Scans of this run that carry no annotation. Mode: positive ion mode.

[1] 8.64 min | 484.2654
strong (>30%): 299.259
medium (5-30%): 98.985 154.036 155.009 166.042 167.994 173.026 184.072 192.163 234.082 299.186 300.267 312.257 437.255

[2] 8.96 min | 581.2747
strong (>30%): 581.272
medium (5-30%): 91.984 102.068 167.085 175.084 179.049 184.078 188.990 209.105 285.093 297.117 313.212 388.432 432.312

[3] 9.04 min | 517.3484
strong (>30%): 184.072
medium (5-30%): 102.072 104.107 124.997 146.976 161.051 313.272 314.266 337.278 339.223 395.315 459.254 502.326 517.348

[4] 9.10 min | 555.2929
strong (>30%): 140.069 155.011 313.276
medium (5-30%): 98.984 129.111 137.133 184.079 213.954 239.232 254.139 269.985 280.147 381.053 387.083

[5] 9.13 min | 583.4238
strong (>30%): 293.177 311.189 329.200 347.210
medium (5-30%): 294.182 295.221 312.192 315.186 330.201 348.216 565.242 566.252 581.268 583.424

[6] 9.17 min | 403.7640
strong (>30%): 184.073 293.178 311.190 329.199 401.286
medium (5-30%): 104.107 112.994 162.948 185.079 210.970 228.976 277.155 330.202 331.213

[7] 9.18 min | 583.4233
strong (>30%): 293.180 311.188 329.200 347.208 583.420
medium (5-30%): 133.089 205.217 312.196 330.205 348.217 522.270 537.361 565.244 581.277

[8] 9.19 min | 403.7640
strong (>30%): 184.072 293.180 311.189 329.198 331.212 347.215
medium (5-30%): 112.995 124.999 175.014 192.955 210.958 240.093 312.191 313.206

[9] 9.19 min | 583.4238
strong (>30%): 311.190 329.199 347.208 581.283
medium (5-30%): 155.072 293.177 294.184 312.191 314.146 330.202 348.214 459.253 565.244 583.419

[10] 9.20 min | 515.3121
strong (>30%): 104.108 459.247
medium (5-30%): 146.981 165.160 180.959 184.074 257.245 313.271 449.195 459.320 459.386 460.252 478.329 486.290

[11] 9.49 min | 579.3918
strong (>30%): 293.208 309.173 327.183 345.195
medium (5-30%): 155.011 260.163 310.174 311.154 328.189 329.176 339.293 346.199 347.203 579.397

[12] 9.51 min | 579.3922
strong (>30%): 155.013 293.209 309.174 327.184 345.194 579.396
medium (5-30%): 294.212 308.122 309.278 317.068 328.193 339.282 346.197 346.274

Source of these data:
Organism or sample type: Homo sapiens
Instrument: maXis
Study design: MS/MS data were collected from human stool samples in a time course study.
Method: maXis instrument, MS/MS
Material: stool
Project: Human Stool Study from Human Stool
